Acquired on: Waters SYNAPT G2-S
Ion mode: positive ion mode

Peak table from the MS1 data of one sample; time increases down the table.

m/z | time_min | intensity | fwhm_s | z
138.965 | 0.30 | 2.9e2 | 16 | -
124.037 | 0.56 | 3.3e3 | 20 | -
125.071 | 0.71 | 3.1e3 | 20 | -
241.130 | 0.76 | 3.7e3 | 17 | -
251.101 | 0.76 | 2.8e3 | 17 | -
203.052 | 0.76 | 2.7e3 | 12 | -
169.061 | 0.76 | 2.2e3 | 24 | -
129.066 | 0.76 | 2.1e3 | 12 | -
154.048 | 0.76 | 2.0e3 | 12 | -
187.072 | 0.76 | 1.4e3 | 12 | -
118.062 | 0.76 | 1.3e3 | 12 | -
241.031 | 0.76 | 1.3e3 | 24 | -
332.095 | 0.76 | 1.3e3 | 17 | -
220.118 | 0.76 | 1.0e3 | 24 | -
159.077 | 0.76 | 6.9e2 | 20 | -
132.066 | 0.85 | 3.2e3 | 17 | -
152.033 | 0.85 | 3.1e3 | 20 | -
173.093 | 0.85 | 1.7e3 | 17 | -
372.923 | 0.85 | 1.7e3 | 17 | -
176.068 | 0.85 | 8.5e2 | 17 | -
451.007 | 0.90 | 2.7e3 | 17 | -
297.108 | 0.90 | 2.5e3 | 20 | -
341.048 | 0.90 | 2.1e3 | 15 | -
241.081 | 0.90 | 2.1e3 | 12 | -
231.098 | 0.90 | 1.5e3 | 25 | -
156.065 | 0.90 | 1.4e3 | 36 | -
187.108 | 0.90 | 1.2e3 | 20 | -
127.051 | 0.90 | 1.1e3 | 24 | -
196.060 | 0.90 | 1.1e3 | 32 | -
112.039 | 0.90 | 8.9e2 | 20 | -
145.062 | 0.90 | 8.3e2 | 23 | -
408.049 | 0.90 | 5.6e2 | 15 | -
183.076 | 0.98 | 3.0e3 | 12 | -
128.071 | 0.98 | 2.6e3 | 40 | -
173.056 | 0.98 | 2.3e3 | 20 | -
182.068 | 0.98 | 2.3e3 | 20 | -
364.063 | 0.98 | 2.1e3 | 15 | -
250.039 | 0.98 | 2.0e3 | 15 | -
328.959 | 0.98 | 1.9e3 | 15 | -
261.989 | 0.98 | 8.9e2 | 20 | -
184.077 | 0.98 | 7.6e2 | 20 | -
186.991 | 0.98 | 6.7e2 | 20 | -
212.054 | 1.04 | 3.5e3 | 12 | -
407.116 | 1.04 | 2.6e3 | 20 | -
158.130 | 1.04 | 2.0e3 | 28 | -
224.067 | 1.04 | 2.0e3 | 16 | -
248.149 | 1.04 | 1.8e3 | 20 | -
170.081 | 1.04 | 1.4e3 | 20 | -
227.103 | 1.04 | 1.3e3 | 20 | -
238.094 | 1.04 | 1.3e3 | 20 | -
157.014 | 1.04 | 1.1e3 | 16 | -
308.086 | 1.04 | 9.8e2 | 25 | -
156.986 | 1.04 | 7.6e2 | 20 | -
287.099 | 1.04 | 7.1e2 | 56 | -
220.063 | 1.04 | 6.5e2 | 23 | -
324.060 | 1.04 | 4.9e2 | 23 | -
143.035 | 1.10 | 3.8e3 | 15 | -
383.094 | 1.10 | 3.4e3 | 15 | -
303.070 | 1.10 | 3.0e3 | 20 | -
112.051 | 1.10 | 2.8e3 | 33 | -
276.072 | 1.10 | 2.4e3 | 12 | -
327.080 | 1.10 | 2.3e3 | 16 | -
268.971 | 1.10 | 2.1e3 | 20 | -
227.139 | 1.10 | 1.9e3 | 16 | -
213.124 | 1.10 | 1.8e3 | 28 | -
195.111 | 1.10 | 1.6e3 | 15 | -
122.028 | 1.10 | 1.4e3 | 15 | -
349.139 | 1.10 | 1.3e3 | 20 | -
350.124 | 1.10 | 1.3e3 | 15 | -
124.991 | 1.10 | 1.1e3 | 31 | -
354.129 | 1.10 | 1.0e3 | 15 | -
168.030 | 1.10 | 1.0e3 | 20 | -
229.098 | 1.10 | 9.1e2 | 15 | -
332.113 | 1.10 | 8.6e2 | 15 | -
331.129 | 1.10 | 7.6e2 | 15 | -
235.081 | 1.10 | 5.2e2 | 16 | -
171.113 | 1.18 | 3.1e3 | 16 | -
306.002 | 1.18 | 2.9e3 | 16 | -
116.071 | 1.18 | 2.6e3 | 37 | -
204.064 | 1.18 | 2.6e3 | 16 | -
255.074 | 1.18 | 2.4e3 | 25 | -
310.101 | 1.18 | 2.3e3 | 16 | -
129.103 | 1.18 | 2.1e3 | 16 | -
261.083 | 1.18 | 1.8e3 | 13 | -
119.017 | 1.18 | 1.5e3 | 21 | -
185.066 | 1.18 | 1.4e3 | 21 | -
198.074 | 1.18 | 1.2e3 | 20 | -
281.074 | 1.18 | 1.1e3 | 16 | -
261.146 | 1.18 | 1.1e3 | 25 | -
230.081 | 1.18 | 1.1e3 | 20 | -
258.110 | 1.18 | 8.6e2 | 23 | -
236.016 | 1.18 | 7.4e2 | 16 | -
209.092 | 1.18 | 6.6e2 | 20 | -
199.083 | 1.18 | 6.5e2 | 20 | -
230.103 | 1.23 | 3.2e3 | 21 | -
121.065 | 1.23 | 2.7e3 | 16 | -
156.114 | 1.23 | 7.1e2 | 28 | -
270.094 | 1.23 | 7.0e2 | 16 | -
137.060 | 1.31 | 2.3e3 | 25 | -
150.056 | 1.31 | 2.3e3 | 16 | -
367.063 | 1.31 | 2.2e3 | 21 | -
184.097 | 1.31 | 2.0e3 | 25 | -
151.061 | 1.31 | 1.9e3 | 13 | -
267.077 | 1.31 | 1.7e3 | 16 | -
185.042 | 1.31 | 1.5e3 | 16 | -
229.033 | 1.31 | 1.3e3 | 36 | -
222.039 | 1.31 | 8.3e2 | 25 | -
176.068 | 1.31 | 5.9e2 | 20 | -
185.093 | 1.37 | 2.4e3 | 16 | -
247.049 | 1.37 | 1.8e3 | 13 | -
143.002 | 1.37 | 1.7e3 | 16 | -
240.978 | 1.37 | 1.7e3 | 13 | -
210.075 | 1.37 | 1.4e3 | 20 | -
203.034 | 1.37 | 9.4e2 | 20 | -
406.099 | 1.37 | 8.2e2 | 16 | -
167.032 | 1.45 | 3.7e3 | 15 | -
365.046 | 1.45 | 3.6e3 | 25 | -
359.037 | 1.45 | 3.4e3 | 15 | -
186.057 | 1.45 | 2.2e3 | 23 | -
199.060 | 1.45 | 1.6e3 | 20 | -
143.034 | 1.51 | 2.2e3 | 25 | -
251.137 | 1.51 | 2.2e3 | 25 | -
279.094 | 1.51 | 2.1e3 | 57 | -
341.047 | 1.51 | 2.1e3 | 16 | -
142.123 | 1.51 | 2.0e3 | 28 | -
273.060 | 1.51 | 8.8e2 | 28 | -
314.082 | 1.51 | 8.7e2 | 20 | -
159.150 | 1.51 | 8.2e2 | 20 | -
184.109 | 1.51 | 7.0e2 | 43 | -
195.912 | 1.51 | 6.5e2 | 25 | -
153.912 | 1.51 | 4.4e2 | 15 | -
159.957 | 1.51 | 4.1e2 | 28 | -
357.104 | 1.57 | 3.9e3 | 28 | -
137.046 | 1.57 | 3.8e3 | 45 | -
122.025 | 1.57 | 3.7e3 | 15 | -
159.065 | 1.57 | 2.5e3 | 15 | -
322.039 | 1.57 | 2.4e3 | 20 | -
379.086 | 1.57 | 2.1e3 | 28 | -
162.022 | 1.57 | 1.7e3 | 32 | -
150.030 | 1.57 | 1.7e3 | 12 | -
212.104 | 1.57 | 1.6e3 | 25 | -
397.163 | 1.64 | 2.4e3 | 33 | -
150.092 | 1.64 | 2.0e3 | 41 | -
195.076 | 1.64 | 1.6e3 | 31 | -
301.050 | 1.64 | 1.2e3 | 28 | -
113.964 | 1.64 | 9.8e2 | 41 | -
151.076 | 1.70 | 3.8e3 | 17 | -
181.050 | 1.70 | 3.6e3 | 49 | -
187.108 | 1.70 | 3.5e3 | 62 | -
180.103 | 1.70 | 3.2e3 | 17 | -
240.086 | 1.70 | 2.4e3 | 24 | -
165.066 | 1.70 | 2.4e3 | 17 | -
265.085 | 1.70 | 2.4e3 | 32 | -
129.103 | 1.70 | 1.7e3 | 20 | -
244.062 | 1.70 | 1.6e3 | 20 | -
124.076 | 1.70 | 1.4e3 | 28 | -
220.062 | 1.70 | 1.4e3 | 17 | -
204.086 | 1.78 | 3.6e3 | 32 | -
230.081 | 1.78 | 3.2e3 | 20 | -
353.085 | 1.78 | 2.1e3 | 25 | -
249.134 | 1.78 | 1.5e3 | 17 | -
237.087 | 1.78 | 1.5e3 | 41 | -
253.117 | 1.84 | 3.9e3 | 29 | -
152.071 | 1.84 | 3.6e3 | 37 | -
238.108 | 1.84 | 3.2e3 | 20 | -
135.045 | 1.84 | 3.1e3 | 29 | -
213.074 | 1.84 | 2.9e3 | 20 | -
204.066 | 1.84 | 2.5e3 | 36 | -
208.098 | 1.84 | 2.4e3 | 41 | -
183.065 | 1.84 | 1.9e3 | 57 | -
301.118 | 1.84 | 1.8e3 | 34 | -
178.087 | 1.84 | 1.5e3 | 49 | -
210.113 | 1.84 | 1.3e3 | 24 | -
241.119 | 1.84 | 1.1e3 | 37 | -
330.149 | 1.92 | 3.0e3 | 20 | -
274.092 | 1.92 | 3.0e3 | 20 | -
150.056 | 1.92 | 2.9e3 | 24 | -
110.072 | 1.92 | 2.7e3 | 25 | -
172.098 | 1.92 | 2.4e3 | 29 | -
292.102 | 1.92 | 2.1e3 | 17 | -
215.139 | 1.92 | 2.0e3 | 25 | -
167.070 | 1.98 | 3.9e3 | 24 | -
128.071 | 1.98 | 3.8e3 | 20 | -
283.128 | 1.98 | 3.7e3 | 16 | -
191.070 | 1.98 | 3.6e3 | 29 | -
145.064 | 1.98 | 3.5e3 | 25 | -
196.061 | 1.98 | 3.0e3 | 29 | -
197.093 | 1.98 | 2.9e3 | 25 | -
187.073 | 1.98 | 2.6e3 | 20 | -
269.150 | 1.98 | 2.3e3 | 29 | -
194.081 | 1.98 | 1.9e3 | 25 | -
165.055 | 2.04 | 3.5e3 | 37 | -
164.071 | 2.04 | 3.5e3 | 32 | -
133.102 | 2.04 | 3.5e3 | 41 | -
155.118 | 2.04 | 3.4e3 | 20 | -
236.092 | 2.04 | 2.6e3 | 29 | -
197.080 | 2.04 | 2.6e3 | 37 | -
176.071 | 2.04 | 1.9e3 | 17 | -
190.087 | 2.04 | 1.4e3 | 29 | -
169.134 | 2.04 | 1.4e3 | 32 | -
